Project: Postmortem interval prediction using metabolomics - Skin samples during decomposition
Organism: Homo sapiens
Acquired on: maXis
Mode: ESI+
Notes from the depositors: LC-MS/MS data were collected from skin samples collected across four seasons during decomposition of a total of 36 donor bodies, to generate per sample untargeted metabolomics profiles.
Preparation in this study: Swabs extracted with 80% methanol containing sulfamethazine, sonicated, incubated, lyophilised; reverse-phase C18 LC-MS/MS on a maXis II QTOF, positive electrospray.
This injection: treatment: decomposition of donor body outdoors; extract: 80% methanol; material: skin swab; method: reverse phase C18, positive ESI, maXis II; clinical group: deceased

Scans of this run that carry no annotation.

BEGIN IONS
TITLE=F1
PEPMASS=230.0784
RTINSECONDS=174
107.049 16
112.058 7
114.131 12
115.077 10
125.105 20
150.052 14
186.092 25
193.117 7
211.059 8
212.139 11
212.166 12
230.082 100
END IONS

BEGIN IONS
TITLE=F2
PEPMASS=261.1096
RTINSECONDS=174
99.041 2
115.040 6
143.101 2
159.093 4
171.105 6
189.097 5
189.115 13
192.152 7
199.105 3
211.037 6
215.135 3
216.008 2
219.109 5
227.130 20
227.161 14
245.099 4
245.135 20
261.109 100
END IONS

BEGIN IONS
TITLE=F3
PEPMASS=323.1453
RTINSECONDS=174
93.077 18
135.082 13
139.085 11
143.111 19
151.149 17
163.073 13
169.050 11
180.985 16
181.016 14
181.040 21
190.020 13
199.059 15
207.099 13
213.000 9
223.987 9
225.098 13
235.107 15
235.143 14
241.104 11
255.089 15
259.169 12
265.250 12
283.279 8
285.084 11
305.141 18
307.134 16
321.138 30
323.142 100
END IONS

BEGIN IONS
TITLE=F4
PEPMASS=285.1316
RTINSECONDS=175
97.031 12
99.036 9
105.024 16
107.089 23
133.088 14
153.066 8
164.109 13
167.047 10
181.159 9
186.119 17
191.072 13
206.075 13
209.180 10
212.077 9
212.091 7
212.125 10
220.203 9
225.114 9
243.056 9
245.068 11
265.245 17
267.157 40
269.139 9
275.034 12
283.073 13
283.121 29
283.150 23
285.131 100
END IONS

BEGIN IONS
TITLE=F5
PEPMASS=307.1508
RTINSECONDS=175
98.953 15
103.033 15
120.082 14
121.099 12
127.041 29
130.041 14
133.091 11
135.122 12
146.123 11
163.038 12
163.060 25
165.089 17
169.130 12
179.103 15
182.060 17
265.136 11
271.139 11
283.092 12
287.084 18
287.121 15
289.070 11
289.138 14
289.166 14
297.095 12
305.095 23
305.119 43
305.144 17
307.148 100
END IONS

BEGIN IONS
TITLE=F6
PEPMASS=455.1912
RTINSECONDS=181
103.042 32
105.033 25
106.033 27
107.048 39
127.040 100
139.050 28
146.060 30
155.036 26
155.105 25
163.095 27
185.076 85
186.084 53
227.058 25
227.097 49
229.136 28
231.098 30
251.129 26
253.060 29
267.158 36
271.083 37
283.156 51
289.091 38
343.035 27
353.147 26
394.179 32
453.153 58
453.218 32
453.285 32
END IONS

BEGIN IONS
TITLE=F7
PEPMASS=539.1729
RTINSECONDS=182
129.050 3
181.051 5
211.093 3
223.130 3
233.070 3
251.125 4
265.136 3
265.260 3
267.093 6
267.161 15
283.154 6
290.079 3
295.138 6
302.205 3
329.084 14
330.088 4
337.104 9
337.160 3
365.122 7
366.128 3
395.133 3
395.180 4
403.959 3
477.174 6
478.184 3
479.156 3
507.505 3
539.169 100
END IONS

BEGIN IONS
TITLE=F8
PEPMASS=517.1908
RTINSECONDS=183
101.058 4
109.031 4
145.049 5
167.033 7
211.098 100
212.070 4
212.102 29
217.048 4
221.098 5
233.072 6
234.079 4
247.080 6
250.166 4
252.022 4
257.038 4
261.107 7
277.113 6
283.136 4
305.191 4
306.068 4
307.083 4
307.148 21
308.162 4
337.101 5
405.203 4
421.158 4
465.118 5
515.201 8
END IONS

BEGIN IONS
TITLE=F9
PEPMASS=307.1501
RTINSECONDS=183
93.076 2
95.048 2
97.033 1
99.044 2
138.060 2
139.122 2
145.038 1
149.060 2
164.068 2
165.082 2
175.090 2
179.014 1
182.017 2
184.209 2
187.117 2
195.075 2
226.167 2
229.095 2
234.872 3
243.058 2
244.085 2
263.156 2
270.141 2
289.126 3
289.154 2
291.103 3
305.131 5
307.150 100
END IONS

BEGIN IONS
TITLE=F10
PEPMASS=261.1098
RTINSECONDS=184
179.059 8
183.144 7
189.101 8
221.110 11
227.124 5
235.035 4
237.104 6
243.209 6
245.134 5
261.111 100
END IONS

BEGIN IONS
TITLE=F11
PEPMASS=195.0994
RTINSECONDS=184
86.919 7
95.080 7
114.931 8
121.094 6
151.119 13
159.104 2
177.098 12
179.091 7
195.097 100
END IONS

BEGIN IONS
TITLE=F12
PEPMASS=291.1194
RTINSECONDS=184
81.073 10
99.047 4
102.060 6
117.069 7
139.075 4
147.072 9
151.079 5
151.112 7
163.038 6
175.112 7
187.066 6
187.100 6
191.946 12
225.064 8
227.127 5
233.022 6
245.119 6
247.097 6
249.107 7
251.119 5
253.188 10
254.145 5
271.068 8
273.189 6
275.038 5
289.097 9
289.138 13
291.119 100
END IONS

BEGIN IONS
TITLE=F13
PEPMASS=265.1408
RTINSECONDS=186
85.067 1
95.058 1
96.087 1
143.079 1
153.083 1
155.134 1
165.054 1
167.107 1
177.159 1
191.107 1
197.046 1
197.075 2
201.111 1
205.087 1
207.093 1
209.081 1
209.119 7
215.010 1
225.112 1
227.064 1
228.146 1
245.068 1
246.120 1
249.041 1
249.141 2
249.161 2
256.916 1
265.140 100
END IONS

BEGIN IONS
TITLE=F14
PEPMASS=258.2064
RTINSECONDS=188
89.029 4
97.106 3
105.074 5
107.082 3
122.093 2
179.108 2
185.056 5
195.141 7
199.131 55
200.132 8
201.127 2
205.121 2
207.126 3
211.131 4
223.138 4
225.154 10
235.029 3
239.130 4
241.123 4
258.205 100
END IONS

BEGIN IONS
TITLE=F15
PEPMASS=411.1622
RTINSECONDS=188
97.040 16
127.039 58
133.069 19
139.040 16
153.013 15
163.057 18
165.088 18
177.119 27
179.105 17
181.112 14
187.047 32
211.075 14
219.005 14
221.110 16
223.090 24
223.124 13
230.034 19
257.154 15
271.055 17
277.013 14
289.055 14
295.150 14
304.173 14
368.212 17
377.233 18
391.207 30
395.204 14
409.216 100
END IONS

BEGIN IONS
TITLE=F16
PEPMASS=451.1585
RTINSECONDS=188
166.086 11
167.077 15
191.074 11
197.080 16
197.127 11
201.051 10
208.058 12
208.079 13
209.085 14
223.063 11
225.075 47
226.058 11
259.149 11
263.129 12
265.082 13
265.144 46
266.140 17
269.081 15
270.106 11
352.213 11
368.140 13
385.053 14
393.125 15
416.225 11
449.141 16
449.222 27
449.262 15
451.162 100
END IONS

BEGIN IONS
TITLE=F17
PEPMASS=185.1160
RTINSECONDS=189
121.104 11
156.133 6
163.092 10
163.111 10
164.115 7
167.145 12
173.096 7
179.989 8
180.018 8
181.122 7
185.117 100
END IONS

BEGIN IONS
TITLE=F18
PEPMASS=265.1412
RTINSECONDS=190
93.069 2
133.072 2
135.078 1
161.096 4
163.081 2
163.108 2
166.094 1
183.091 1
185.138 1
191.104 2
202.172 1
205.102 2
207.140 2
209.115 12
213.038 2
213.135 2
216.031 1
220.095 1
221.075 1
223.084 1
229.149 1
231.125 1
247.114 1
247.148 5
248.080 2
248.105 2
249.135 5
265.140 100
END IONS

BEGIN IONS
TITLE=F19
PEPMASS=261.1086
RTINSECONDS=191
80.053 3
97.066 4
105.037 3
111.047 3
137.116 5
155.092 5
158.087 5
165.089 3
166.132 4
170.996 3
183.128 12
184.140 7
189.109 2
189.130 2
193.131 4
200.136 4
200.982 4
207.129 5
227.124 3
232.748 3
237.076 2
242.123 4
242.138 3
243.122 4
243.161 25
245.133 6
259.215 4
261.106 100
END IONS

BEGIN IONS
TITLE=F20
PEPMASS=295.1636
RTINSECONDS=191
97.066 35
127.040 30
135.075 33
137.099 29
147.063 27
153.082 27
182.079 29
189.121 25
195.108 31
195.144 39
197.094 31
215.001 27
223.055 30
235.060 23
237.105 31
252.084 24
264.058 24
267.053 62
276.094 32
277.095 35
277.152 100
277.178 39
278.122 26
279.145 39
286.091 35
293.111 61
293.142 63
293.188 27
END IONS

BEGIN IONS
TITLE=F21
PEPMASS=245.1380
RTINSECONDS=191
96.992 65
121.089 52
124.082 29
139.111 43
141.094 47
159.120 23
163.150 34
164.109 66
165.127 51
182.129 35
184.149 55
185.084 35
185.124 40
189.009 30
192.101 41
198.182 100
199.184 14
202.941 33
209.110 72
211.134 41
224.044 48
226.066 26
227.053 47
227.113 97
227.136 82
228.133 42
228.163 44
229.145 24
END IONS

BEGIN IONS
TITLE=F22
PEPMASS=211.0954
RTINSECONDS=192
105.030 33
109.100 24
123.050 23
148.979 15
149.033 25
149.061 100
150.031 19
150.058 23
151.075 16
157.088 20
166.036 12
167.063 22
169.122 15
177.090 15
177.126 13
178.065 15
190.020 19
191.079 13
193.121 27
195.135 14
198.997 23
END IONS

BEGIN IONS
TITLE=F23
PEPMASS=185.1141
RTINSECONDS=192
92.056 6
95.078 7
131.080 7
139.074 7
161.963 7
163.109 13
167.115 8
167.142 19
185.116 100
END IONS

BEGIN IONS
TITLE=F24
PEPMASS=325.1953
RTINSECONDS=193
85.065 37
91.054 25
95.049 32
97.105 27
104.097 27
137.069 32
179.104 41
181.115 26
189.091 27
207.132 51
211.039 25
211.083 31
221.048 27
225.107 35
235.180 25
250.964 25
263.137 31
264.063 28
266.242 24
267.090 28
291.168 27
295.025 25
307.134 31
307.177 33
309.208 55
323.125 92
323.145 100
323.190 52
END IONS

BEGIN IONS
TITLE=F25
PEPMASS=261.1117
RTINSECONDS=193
97.067 46
109.092 69
149.837 70
153.129 75
164.977 100
181.126 75
189.115 59
203.104 57
206.127 69
207.132 64
216.135 47
223.088 73
242.113 60
243.142 94
245.177 39
END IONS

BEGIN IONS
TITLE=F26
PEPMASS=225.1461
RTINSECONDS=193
101.028 11
101.063 14
105.070 13
109.107 11
123.074 9
127.085 14
127.116 14
145.097 11
151.076 11
165.130 10
166.997 7
181.113 14
188.109 7
191.071 11
191.109 11
201.944 11
207.076 20
207.133 37
209.005 11
209.126 33
209.192 11
220.875 7
223.127 11
225.146 100
END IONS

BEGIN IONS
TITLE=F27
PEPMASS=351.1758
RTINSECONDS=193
95.089 23
105.040 26
155.089 24
164.982 27
167.053 21
183.109 24
203.057 23
205.136 25
211.049 32
211.127 22
215.037 21
218.091 21
239.110 27
251.042 20
255.130 29
280.178 23
286.963 28
292.109 27
293.127 22
313.172 20
331.178 23
333.172 52
334.220 21
335.042 32
348.297 20
349.154 100
349.195 65
349.233 24
END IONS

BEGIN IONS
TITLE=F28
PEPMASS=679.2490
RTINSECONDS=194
325.192 4
335.176 11
337.008 4
337.033 5
337.103 42
337.185 4
338.099 13
339.104 5
351.182 6
352.176 4
363.149 5
365.039 5
365.135 100
365.196 9
366.141 18
366.199 3
367.142 6
367.206 5
368.215 5
END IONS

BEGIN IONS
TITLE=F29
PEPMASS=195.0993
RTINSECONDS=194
93.077 7
119.082 7
131.087 5
131.967 6
135.090 9
136.086 10
146.982 7
149.085 8
159.102 6
167.071 14
167.109 10
172.987 9
195.096 100
END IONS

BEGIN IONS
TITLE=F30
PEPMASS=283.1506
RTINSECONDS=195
85.108 11
95.053 17
95.086 12
99.042 13
117.084 11
123.042 24
124.039 15
125.132 13
127.064 11
127.150 14
129.095 11
155.104 13
163.032 15
175.011 14
179.109 16
181.156 12
183.106 12
207.137 13
215.018 12
229.007 15
236.046 14
247.241 14
249.171 11
265.127 17
265.249 21
267.125 12
281.124 11
283.150 100
END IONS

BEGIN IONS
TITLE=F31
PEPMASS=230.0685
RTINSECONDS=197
99.046 3
105.002 5
105.035 100
106.038 14
111.075 3
145.019 6
149.061 26
150.041 3
150.062 12
160.992 17
163.027 10
169.031 3
178.997 9
181.028 7
189.117 4
195.066 3
197.015 14
207.053 8
212.041 3
212.094 4
215.022 41
225.075 4
230.069 38
END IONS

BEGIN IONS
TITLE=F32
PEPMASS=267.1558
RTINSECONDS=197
95.039 5
117.074 5
131.089 5
135.082 7
153.083 3
153.115 4
155.082 4
171.110 6
172.121 3
175.073 8
177.160 5
181.030 3
189.095 4
189.136 5
192.112 5
195.136 4
199.050 4
206.088 4
207.121 4
215.003 4
215.021 4
231.140 2
232.146 4
249.115 7
249.156 17
250.146 2
251.074 3
267.155 100
END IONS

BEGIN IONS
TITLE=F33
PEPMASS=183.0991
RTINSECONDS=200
97.099 7
99.044 6
124.025 4
125.060 6
137.131 6
143.094 3
159.978 8
164.073 5
165.072 6
165.092 6
165.129 3
183.097 100
END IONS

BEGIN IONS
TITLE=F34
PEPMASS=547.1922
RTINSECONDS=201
181.050 3
233.082 11
337.025 4
337.103 100
337.171 4
338.107 24
377.185 3
END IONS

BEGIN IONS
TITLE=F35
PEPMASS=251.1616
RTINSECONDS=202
93.051 11
93.072 7
100.996 4
105.075 8
109.066 5
121.068 7
123.124 4
137.054 7
159.865 5
186.095 11
191.093 9
193.074 4
206.089 8
207.132 8
216.128 5
222.109 9
230.068 6
233.155 6
234.155 8
235.128 15
245.101 5
251.165 100
END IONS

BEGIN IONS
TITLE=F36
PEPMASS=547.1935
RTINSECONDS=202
233.078 17
267.134 3
337.103 100
338.106 27
END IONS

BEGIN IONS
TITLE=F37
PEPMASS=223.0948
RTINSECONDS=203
139.114 7
147.116 4
164.080 6
165.064 7
165.090 16
195.051 10
200.972 10
204.170 3
213.004 8
223.093 100
END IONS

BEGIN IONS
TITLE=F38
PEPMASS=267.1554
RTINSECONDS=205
95.085 8
105.038 6
107.047 5
149.061 5
161.135 5
173.094 4
175.050 5
179.008 6
193.084 5
207.037 5
207.110 6
209.096 5
213.050 5
223.080 4
225.030 5
226.017 6
227.038 4
227.090 4
234.068 6
244.052 5
245.032 5
249.111 20
249.145 8
250.124 5
257.257 4
265.140 6
265.231 5
267.155 100
END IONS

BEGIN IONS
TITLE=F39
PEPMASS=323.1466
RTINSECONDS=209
91.054 33
97.034 22
111.086 26
121.093 26
135.083 31
155.094 22
155.113 22
166.066 28
171.100 24
171.125 56
199.062 25
205.127 33
233.180 23
236.044 25
245.042 34
251.166 21
261.186 23
262.206 26
263.153 23
265.142 24
279.179 35
281.152 28
282.057 26
303.149 22
304.158 32
305.182 23
305.206 23
321.148 100
END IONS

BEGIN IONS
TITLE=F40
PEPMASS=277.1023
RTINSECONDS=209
99.085 11
133.095 9
139.079 11
181.054 14
189.024 9
195.107 14
212.104 17
232.097 11
233.125 12
235.002 11
235.120 17
235.140 14
236.078 11
240.983 16
251.018 6
253.066 10
259.045 13
260.128 4
261.152 25
270.103 11
275.108 6
277.100 100
END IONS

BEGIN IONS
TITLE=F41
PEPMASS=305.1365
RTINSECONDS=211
93.070 4
95.091 6
119.067 4
122.108 5
132.107 4
135.059 4
149.100 3
159.064 4
165.088 5
181.047 5
197.119 4
200.134 4
212.079 4
221.006 5
225.051 4
229.080 4
241.116 5
246.138 4
247.169 5
247.766 4
257.133 3
259.080 4
271.192 5
277.099 6
279.094 4
303.124 4
303.233 10
305.136 100
END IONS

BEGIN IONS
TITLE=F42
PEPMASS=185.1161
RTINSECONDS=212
78.936 27
82.072 15
93.058 22
95.083 12
111.110 23
116.113 12
121.084 38
121.104 100
122.103 25
125.044 23
139.096 19
139.115 46
140.101 17
145.097 20
149.102 17
163.124 21
169.119 8
181.119 27
END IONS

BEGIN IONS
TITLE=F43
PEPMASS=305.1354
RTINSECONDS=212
95.077 11
109.089 8
115.032 11
149.047 11
149.098 9
164.175 9
167.021 13
167.144 13
181.054 8
195.113 6
206.079 9
229.154 10
231.052 15
245.090 6
249.179 7
251.185 7
261.137 6
267.049 10
271.115 11
283.022 12
284.005 7
285.036 7
285.200 10
299.131 8
303.036 10
303.109 13
303.141 6
305.133 100
END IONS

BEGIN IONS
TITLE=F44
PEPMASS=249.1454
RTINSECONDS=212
105.033 3
121.093 1
125.093 3
185.129 3
187.119 3
189.134 2
191.099 3
216.057 2
223.095 3
233.007 1
233.079 3
249.142 100
END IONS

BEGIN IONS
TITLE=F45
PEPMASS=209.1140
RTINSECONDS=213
83.048 2
84.961 3
93.039 3
99.031 2
99.047 5
99.079 4
105.017 5
105.035 6
109.064 3
109.096 4
127.074 5
149.055 16
153.080 3
167.143 3
169.180 3
173.129 4
177.054 3
181.081 2
181.157 4
187.139 3
191.072 5
191.142 8
209.114 100
END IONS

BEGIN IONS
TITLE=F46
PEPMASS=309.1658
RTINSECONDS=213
101.061 5
115.046 4
123.080 4
135.081 5
163.039 4
176.031 4
191.138 4
206.103 4
209.076 5
209.144 4
211.082 5
216.033 5
216.105 6
219.051 5
233.142 5
239.170 4
251.123 4
269.018 4
275.157 5
275.196 8
276.062 4
291.193 8
293.212 8
303.071 6
307.115 7
307.161 10
307.194 6
309.167 100
END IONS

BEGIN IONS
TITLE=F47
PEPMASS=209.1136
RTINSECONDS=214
99.046 7
105.032 37
115.078 8
133.049 4
135.085 5
137.099 6
138.959 4
147.119 5
149.021 6
149.057 28
151.111 5
169.125 5
177.046 12
180.815 6
182.105 6
187.062 2
191.087 6
191.116 5
191.149 7
193.128 6
209.114 100
END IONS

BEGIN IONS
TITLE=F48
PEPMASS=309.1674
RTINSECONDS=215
107.088 10
109.100 10
123.086 30
143.114 10
151.059 15
155.094 16
163.040 14
179.075 11
183.098 17
187.115 10
193.118 15
193.136 11
195.093 14
204.097 14
211.135 10
211.170 12
229.150 9
244.095 14
247.087 11
249.147 11
263.156 11
265.094 10
273.184 11
277.125 10
290.222 11
307.124 12
307.174 19
309.171 100
END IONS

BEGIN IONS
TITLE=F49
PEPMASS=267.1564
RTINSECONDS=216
98.090 4
105.028 3
111.098 5
113.087 3
127.065 4
161.093 4
168.090 3
184.077 3
189.120 4
197.009 3
207.132 3
211.120 3
213.047 4
213.094 4
220.138 3
223.084 3
227.120 4
238.016 3
238.094 4
247.136 3
248.124 3
248.147 3
249.095 7
249.148 12
261.130 3
263.127 5
265.144 3
267.156 100
END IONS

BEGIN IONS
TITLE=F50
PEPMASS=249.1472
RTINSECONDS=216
95.086 29
107.073 31
124.087 25
131.083 17
147.117 28
181.077 21
191.112 18
203.128 16
207.110 19
215.004 22
215.098 18
243.103 15
245.007 17
249.143 100
END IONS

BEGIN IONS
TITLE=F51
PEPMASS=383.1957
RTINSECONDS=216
99.040 6
122.995 7
123.044 7
124.051 6
135.081 7
167.067 8
168.073 8
183.093 7
189.128 6
191.018 8
196.105 7
197.038 7
228.024 9
239.069 7
241.219 7
247.080 13
255.126 11
289.216 6
305.216 9
310.095 7
321.109 6
339.074 8
347.189 6
348.191 6
367.209 10
381.186 23
381.230 40
383.199 100
END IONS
